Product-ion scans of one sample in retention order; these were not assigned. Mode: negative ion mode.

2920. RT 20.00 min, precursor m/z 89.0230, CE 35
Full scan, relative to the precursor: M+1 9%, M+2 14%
strong (>30%): 89.023
medium (5-30%): 71.012
weak (<5%): 64.826 68.317 72.307 76.671 84.157

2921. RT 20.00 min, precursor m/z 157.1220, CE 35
strong (>30%): 74.992 90.970 157.122
medium (5-30%): 75.993
weak (<5%): 94.979

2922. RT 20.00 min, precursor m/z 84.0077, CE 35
strong (>30%): 71.307

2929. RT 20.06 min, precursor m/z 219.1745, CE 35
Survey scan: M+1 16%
strong (>30%): 219.174
weak (<5%): 219.081 219.140 219.212 219.218 219.256

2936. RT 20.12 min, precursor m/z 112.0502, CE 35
strong (>30%): 68.994 112.050
weak (<5%): 52.068 68.013 84.030 103.075

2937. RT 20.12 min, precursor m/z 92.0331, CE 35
strong (>30%): 92.033
medium (5-30%): 65.013 73.010 74.989

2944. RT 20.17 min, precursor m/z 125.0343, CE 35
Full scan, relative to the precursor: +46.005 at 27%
strong (>30%): 65.739 91.245 107.153 113.178 125.034

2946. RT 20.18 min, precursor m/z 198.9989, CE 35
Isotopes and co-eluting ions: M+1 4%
strong (>30%): 128.995
medium (5-30%): 58.992 60.992 68.994 146.986 154.959
weak (<5%): 78.958 108.971 128.956 130.992

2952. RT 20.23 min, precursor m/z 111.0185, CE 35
strong (>30%): 54.367 60.264 60.584 77.280 91.366 111.019

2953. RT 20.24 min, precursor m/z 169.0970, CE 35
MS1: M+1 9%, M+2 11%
strong (>30%): 169.097
medium (5-30%): 125.096
weak (<5%): 115.135

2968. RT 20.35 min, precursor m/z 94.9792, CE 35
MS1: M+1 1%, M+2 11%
strong (>30%): 76.969 94.979
weak (<5%): 58.971

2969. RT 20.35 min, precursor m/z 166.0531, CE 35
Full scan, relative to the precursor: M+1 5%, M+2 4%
strong (>30%): 79.956 166.053
medium (5-30%): 68.994 122.966
weak (<5%): 60.992 79.976 80.964 122.031 140.977

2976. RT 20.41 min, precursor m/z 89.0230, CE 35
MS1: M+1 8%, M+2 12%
strong (>30%): 89.023
weak (<5%): 50.946

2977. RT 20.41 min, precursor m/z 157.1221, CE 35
strong (>30%): 90.970 157.122
medium (5-30%): 74.992
weak (<5%): 75.993 78.957 90.948 90.995 113.060 133.017 153.874

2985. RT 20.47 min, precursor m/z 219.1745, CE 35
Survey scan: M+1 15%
strong (>30%): 219.175
weak (<5%): 219.087 219.116 219.140 219.220 219.251 219.273

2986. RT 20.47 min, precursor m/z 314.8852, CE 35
strong (>30%): 296.874 314.886
medium (5-30%): 63.940 74.971 106.122 210.044 248.929 274.894

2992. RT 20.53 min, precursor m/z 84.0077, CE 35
strong (>30%): 60.501 63.989

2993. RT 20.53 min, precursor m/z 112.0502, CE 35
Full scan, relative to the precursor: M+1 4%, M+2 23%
strong (>30%): 68.994 112.050
medium (5-30%): 69.033
weak (<5%): 50.964

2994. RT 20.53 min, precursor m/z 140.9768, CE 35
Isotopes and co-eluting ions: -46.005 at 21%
strong (>30%): 74.992
medium (5-30%): 56.994 60.992 75.993
weak (<5%): 127.066

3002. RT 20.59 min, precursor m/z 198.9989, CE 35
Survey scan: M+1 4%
strong (>30%): 128.995
medium (5-30%): 58.992 68.994 146.986 154.958
weak (<5%): 78.958 129.030 130.991 134.111 180.956

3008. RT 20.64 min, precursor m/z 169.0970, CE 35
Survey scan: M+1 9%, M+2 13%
strong (>30%): 169.097
medium (5-30%): 71.012 96.959 125.095 126.053

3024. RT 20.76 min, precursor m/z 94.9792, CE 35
strong (>30%): 76.969 94.979
weak (<5%): 58.970

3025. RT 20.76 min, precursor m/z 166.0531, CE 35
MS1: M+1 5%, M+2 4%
strong (>30%): 79.956 166.053
medium (5-30%): 68.994 122.966
weak (<5%): 56.994 60.992 80.964 122.031 140.977

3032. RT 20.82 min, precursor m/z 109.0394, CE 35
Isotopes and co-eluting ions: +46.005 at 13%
strong (>30%): 57.058 77.907

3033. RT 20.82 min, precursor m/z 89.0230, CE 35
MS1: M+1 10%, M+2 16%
strong (>30%): 89.023
weak (<5%): 58.084 59.012 71.012

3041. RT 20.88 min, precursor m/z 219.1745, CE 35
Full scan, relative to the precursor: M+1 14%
strong (>30%): 219.174
weak (<5%): 78.958

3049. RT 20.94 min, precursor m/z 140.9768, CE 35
strong (>30%): 74.992
medium (5-30%): 56.994 75.993
weak (<5%): 77.048

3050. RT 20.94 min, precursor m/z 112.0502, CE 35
strong (>30%): 68.994 112.050
weak (<5%): 51.428 66.398 72.160 73.782 105.895

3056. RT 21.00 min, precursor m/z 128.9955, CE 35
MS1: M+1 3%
strong (>30%): 58.992 68.994 128.995
medium (5-30%): 85.028
weak (<5%): 83.049

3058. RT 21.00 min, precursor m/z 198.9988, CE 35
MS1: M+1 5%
strong (>30%): 128.995
medium (5-30%): 58.992 68.994 146.986 154.959
weak (<5%): 78.958 129.034 130.991 180.941 180.955

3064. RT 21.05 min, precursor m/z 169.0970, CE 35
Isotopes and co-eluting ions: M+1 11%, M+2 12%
strong (>30%): 169.097
medium (5-30%): 71.013 94.992 98.101 125.096 142.123 148.943 150.938 167.083

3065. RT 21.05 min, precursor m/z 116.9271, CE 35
strong (>30%): 60.992 116.927
medium (5-30%): 72.968 73.028 99.924
weak (<5%): 59.013 71.013 74.992 87.988 90.970

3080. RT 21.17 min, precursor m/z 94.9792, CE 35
strong (>30%): 76.969 94.979
weak (<5%): 58.970 77.968

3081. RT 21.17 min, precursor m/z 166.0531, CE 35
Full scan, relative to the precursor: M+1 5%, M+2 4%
strong (>30%): 79.956 166.053
medium (5-30%): 68.994 122.966
weak (<5%): 56.994 60.992 80.964 122.031 140.977

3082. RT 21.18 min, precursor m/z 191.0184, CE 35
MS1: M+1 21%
strong (>30%): 85.028 87.007 111.007 164.938 168.960
medium (5-30%): 56.056 57.926 66.039 101.023 169.088

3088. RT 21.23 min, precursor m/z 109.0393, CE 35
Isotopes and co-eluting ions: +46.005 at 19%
strong (>30%): 52.033 63.158 81.276 91.242 104.447

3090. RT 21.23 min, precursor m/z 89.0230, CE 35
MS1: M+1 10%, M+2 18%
strong (>30%): 89.023
weak (<5%): 71.012 73.010

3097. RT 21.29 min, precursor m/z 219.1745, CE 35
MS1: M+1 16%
strong (>30%): 219.175
weak (<5%): 219.081 219.130 219.209 219.256

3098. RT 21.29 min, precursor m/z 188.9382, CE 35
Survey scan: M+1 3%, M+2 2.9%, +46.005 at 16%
strong (>30%): 56.994 188.938
medium (5-30%): 59.984 114.963 148.960
weak (<5%): 52.977 54.018 62.999 99.041 162.959

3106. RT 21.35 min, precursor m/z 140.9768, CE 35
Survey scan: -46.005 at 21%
strong (>30%): 74.992
medium (5-30%): 56.994 75.993
weak (<5%): 63.930

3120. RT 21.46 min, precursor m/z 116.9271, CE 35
strong (>30%): 60.992 116.927
medium (5-30%): 72.968 73.028 99.924
weak (<5%): 59.012 74.992 77.068 90.970 99.007

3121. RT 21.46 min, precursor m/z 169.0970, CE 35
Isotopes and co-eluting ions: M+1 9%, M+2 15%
strong (>30%): 169.097
medium (5-30%): 125.096 142.123

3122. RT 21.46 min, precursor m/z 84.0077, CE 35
strong (>30%): 57.885 58.505 66.028 68.767

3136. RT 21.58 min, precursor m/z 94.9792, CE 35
strong (>30%): 76.969 94.979
weak (<5%): 58.971 76.989 77.968

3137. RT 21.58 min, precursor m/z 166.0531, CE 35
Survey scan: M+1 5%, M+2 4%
strong (>30%): 79.956 166.053
medium (5-30%): 68.994 122.966
weak (<5%): 60.992 80.964 122.031 140.977

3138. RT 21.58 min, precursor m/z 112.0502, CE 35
strong (>30%): 68.994 112.050
weak (<5%): 79.918 95.917

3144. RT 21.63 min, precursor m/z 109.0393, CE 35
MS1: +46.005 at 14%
strong (>30%): 54.334 68.012 71.250 73.068 81.314 89.046 91.243

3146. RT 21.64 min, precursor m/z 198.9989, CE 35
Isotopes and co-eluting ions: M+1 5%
strong (>30%): 128.995
medium (5-30%): 58.992 68.994 78.958 146.986 154.959
weak (<5%): 128.957 151.163 172.856 180.955

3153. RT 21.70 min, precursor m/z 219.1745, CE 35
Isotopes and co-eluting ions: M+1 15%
strong (>30%): 219.175
weak (<5%): 219.085 219.253

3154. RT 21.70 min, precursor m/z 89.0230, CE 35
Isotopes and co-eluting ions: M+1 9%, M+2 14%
strong (>30%): 89.023
weak (<5%): 70.932 71.012 73.010

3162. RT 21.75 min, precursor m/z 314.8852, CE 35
strong (>30%): 296.874 314.884
medium (5-30%): 68.561 91.243 98.824 157.628 274.893
weak (<5%): 57.607 78.131 135.182

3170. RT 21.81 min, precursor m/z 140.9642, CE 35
strong (>30%): 74.992
medium (5-30%): 56.994 75.993
weak (<5%): 60.992 64.066 75.937 122.966 140.964

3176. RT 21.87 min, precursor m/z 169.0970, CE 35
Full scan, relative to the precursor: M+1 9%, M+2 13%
strong (>30%): 169.097
medium (5-30%): 94.992 98.116 105.135 125.096 126.932 150.937

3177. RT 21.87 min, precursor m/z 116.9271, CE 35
strong (>30%): 60.992 116.927
medium (5-30%): 72.968 73.028 99.924
weak (<5%): 59.012 74.992 90.970

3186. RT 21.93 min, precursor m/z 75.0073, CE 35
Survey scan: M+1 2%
strong (>30%): 75.007
weak (<5%): 59.966 68.367 72.992 73.028

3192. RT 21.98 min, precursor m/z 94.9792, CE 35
strong (>30%): 76.969 94.979
weak (<5%): 58.971 76.989

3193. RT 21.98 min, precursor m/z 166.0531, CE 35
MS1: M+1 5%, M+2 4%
strong (>30%): 79.956 166.053
medium (5-30%): 68.994 122.966
weak (<5%): 56.994 60.992 79.976 80.964 140.976

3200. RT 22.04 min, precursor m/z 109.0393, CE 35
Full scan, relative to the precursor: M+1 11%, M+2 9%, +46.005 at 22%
strong (>30%): 68.012 73.282 91.243

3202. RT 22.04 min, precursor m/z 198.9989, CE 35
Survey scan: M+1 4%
strong (>30%): 128.995
medium (5-30%): 58.992 68.994 78.958 146.986 154.959
weak (<5%): 90.970 129.036 130.991 180.955

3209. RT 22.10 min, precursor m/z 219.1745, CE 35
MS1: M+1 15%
strong (>30%): 219.175
weak (<5%): 219.099 219.129 219.210 219.260

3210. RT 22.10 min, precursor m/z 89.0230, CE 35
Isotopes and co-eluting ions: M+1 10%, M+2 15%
strong (>30%): 89.023
weak (<5%): 79.101

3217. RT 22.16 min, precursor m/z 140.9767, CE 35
strong (>30%): 74.992
medium (5-30%): 75.993
weak (<5%): 54.997 56.994 108.145 117.039 136.891

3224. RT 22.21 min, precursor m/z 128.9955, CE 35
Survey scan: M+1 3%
strong (>30%): 58.992 68.994 128.995
medium (5-30%): 85.028

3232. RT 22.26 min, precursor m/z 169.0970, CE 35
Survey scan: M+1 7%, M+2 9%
strong (>30%): 169.097
medium (5-30%): 84.895 94.991 101.035 125.096

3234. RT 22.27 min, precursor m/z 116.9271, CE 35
strong (>30%): 60.992 72.968 73.028 116.927
medium (5-30%): 74.992 99.924
weak (<5%): 59.012 76.881

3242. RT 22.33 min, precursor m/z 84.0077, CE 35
strong (>30%): 50.738 51.798 54.898 60.083 61.507 72.791

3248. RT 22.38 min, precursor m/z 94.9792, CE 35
strong (>30%): 76.969 94.979
weak (<5%): 58.971 77.968

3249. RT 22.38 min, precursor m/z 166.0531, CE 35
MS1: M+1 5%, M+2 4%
strong (>30%): 79.956 166.053
medium (5-30%): 68.994 122.966
weak (<5%): 56.994 60.992 80.964 140.977

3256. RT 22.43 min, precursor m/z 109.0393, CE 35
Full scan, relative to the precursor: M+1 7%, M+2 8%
strong (>30%): 53.183 70.867 75.508 91.242

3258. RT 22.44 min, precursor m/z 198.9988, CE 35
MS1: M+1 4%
strong (>30%): 128.995
medium (5-30%): 58.992 68.994 78.958 146.986 154.959
weak (<5%): 90.970 129.033 137.020 180.956

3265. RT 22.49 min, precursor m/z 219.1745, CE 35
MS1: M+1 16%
strong (>30%): 219.175
weak (<5%): 219.075 219.098 219.211 219.217 219.263

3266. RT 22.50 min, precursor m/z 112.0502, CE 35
strong (>30%): 68.994 112.050
medium (5-30%): 66.243 76.567 82.730 101.644
weak (<5%): 60.886 63.666

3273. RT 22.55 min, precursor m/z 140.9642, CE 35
strong (>30%): 74.992
medium (5-30%): 56.994 75.993
weak (<5%): 52.943 122.966

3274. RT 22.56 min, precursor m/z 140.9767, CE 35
strong (>30%): 74.992
medium (5-30%): 56.994 75.993
weak (<5%): 60.992 68.916 68.954 95.012 108.051 117.040

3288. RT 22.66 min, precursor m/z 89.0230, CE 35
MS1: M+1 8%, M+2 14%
strong (>30%): 89.023
weak (<5%): 59.012 71.012 73.010

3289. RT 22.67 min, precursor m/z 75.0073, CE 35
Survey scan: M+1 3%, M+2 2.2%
strong (>30%): 75.007
medium (5-30%): 72.992
weak (<5%): 53.504 60.413 71.615

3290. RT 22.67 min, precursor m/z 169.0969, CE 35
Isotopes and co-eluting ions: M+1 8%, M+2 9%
strong (>30%): 169.097
medium (5-30%): 69.902 71.013 95.077 125.096 142.122 158.107

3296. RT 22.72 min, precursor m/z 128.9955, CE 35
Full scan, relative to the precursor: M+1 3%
strong (>30%): 58.992 68.994 128.995
medium (5-30%): 85.028
weak (<5%): 83.049 109.852 118.041

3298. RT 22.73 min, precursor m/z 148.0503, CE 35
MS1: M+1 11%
strong (>30%): 52.751 54.803 55.720 57.540 59.013 60.497 68.558 69.749 74.992 108.669

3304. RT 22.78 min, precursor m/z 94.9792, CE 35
strong (>30%): 76.969 94.979

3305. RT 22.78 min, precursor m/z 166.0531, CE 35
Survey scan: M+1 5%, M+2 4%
strong (>30%): 79.956 166.053
medium (5-30%): 68.994
weak (<5%): 60.992 80.964 122.966 140.976

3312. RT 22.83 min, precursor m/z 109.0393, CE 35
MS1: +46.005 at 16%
strong (>30%): 64.447 65.997 66.783 75.906 78.319 82.836

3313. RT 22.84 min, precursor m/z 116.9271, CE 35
strong (>30%): 60.992 116.927
medium (5-30%): 72.968 73.028 99.924
weak (<5%): 59.012

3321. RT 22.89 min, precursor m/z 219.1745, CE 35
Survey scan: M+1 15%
strong (>30%): 219.175
weak (<5%): 219.091 219.139 219.272

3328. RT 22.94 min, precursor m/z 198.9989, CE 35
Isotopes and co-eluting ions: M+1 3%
strong (>30%): 128.995
medium (5-30%): 58.992 68.994 146.986 154.958
weak (<5%): 78.958 86.060 128.956 129.038 180.942

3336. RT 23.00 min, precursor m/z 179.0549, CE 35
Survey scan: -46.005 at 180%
strong (>30%): 87.008 94.991 134.972 161.045 179.055
medium (5-30%): 71.089 78.992 85.028

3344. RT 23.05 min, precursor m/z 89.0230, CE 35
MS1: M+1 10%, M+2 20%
strong (>30%): 89.023
weak (<5%): 73.010

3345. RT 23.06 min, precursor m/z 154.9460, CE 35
strong (>30%): 154.946
weak (<5%): 58.090 66.058 126.098

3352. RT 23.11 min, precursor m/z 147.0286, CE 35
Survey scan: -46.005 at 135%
strong (>30%): 87.008 103.855 126.989 138.944 147.028

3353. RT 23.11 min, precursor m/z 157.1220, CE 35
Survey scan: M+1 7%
strong (>30%): 157.122
medium (5-30%): 90.970 113.059 134.972
weak (<5%): 51.078 66.034

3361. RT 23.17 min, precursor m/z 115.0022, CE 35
strong (>30%): 71.012
medium (5-30%): 68.994 71.049
weak (<5%): 94.898 115.002

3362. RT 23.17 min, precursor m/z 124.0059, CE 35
strong (>30%): 79.956 124.006
medium (5-30%): 86.030 94.028

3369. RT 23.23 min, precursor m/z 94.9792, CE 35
strong (>30%): 76.969 94.979
weak (<5%): 77.968

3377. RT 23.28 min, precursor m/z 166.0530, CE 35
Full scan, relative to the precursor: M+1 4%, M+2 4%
strong (>30%): 79.956 166.053
medium (5-30%): 68.994
weak (<5%): 79.935 80.964 122.966 140.977

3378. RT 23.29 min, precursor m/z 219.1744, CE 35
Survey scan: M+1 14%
strong (>30%): 219.175
weak (<5%): 133.065

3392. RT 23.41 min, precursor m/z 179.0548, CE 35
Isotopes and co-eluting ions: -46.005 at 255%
strong (>30%): 87.007 88.888 94.991 134.971 140.905 161.045 173.022 179.055

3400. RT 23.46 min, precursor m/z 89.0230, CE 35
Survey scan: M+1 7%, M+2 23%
strong (>30%): 89.023
weak (<5%): 59.013 71.012 73.010

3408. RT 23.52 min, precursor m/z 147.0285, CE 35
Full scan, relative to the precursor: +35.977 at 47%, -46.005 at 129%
strong (>30%): 59.030 70.439 70.443 71.730 86.795 147.028

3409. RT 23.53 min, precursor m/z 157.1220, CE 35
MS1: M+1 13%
strong (>30%): 157.122
medium (5-30%): 113.059
weak (<5%): 55.948 90.970 134.971

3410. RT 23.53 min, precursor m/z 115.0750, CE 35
strong (>30%): 71.012 115.075
medium (5-30%): 59.012 68.994 71.049
weak (<5%): 95.879

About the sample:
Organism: Mus musculus
Acquired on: Thermo Q Exactive Orbitrap
Study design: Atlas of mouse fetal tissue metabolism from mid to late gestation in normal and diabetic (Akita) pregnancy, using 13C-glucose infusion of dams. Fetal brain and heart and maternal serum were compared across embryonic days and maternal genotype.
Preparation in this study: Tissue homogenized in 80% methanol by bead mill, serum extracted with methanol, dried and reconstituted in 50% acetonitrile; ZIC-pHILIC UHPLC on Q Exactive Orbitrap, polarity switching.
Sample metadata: treatment: 13C-glucose infusion of dam for 3 hours; time: embryonic day 15; health: diabetic pregnancy (hyperglycemic); material: fetal brain; genotype: Akita diabetic dam
Title: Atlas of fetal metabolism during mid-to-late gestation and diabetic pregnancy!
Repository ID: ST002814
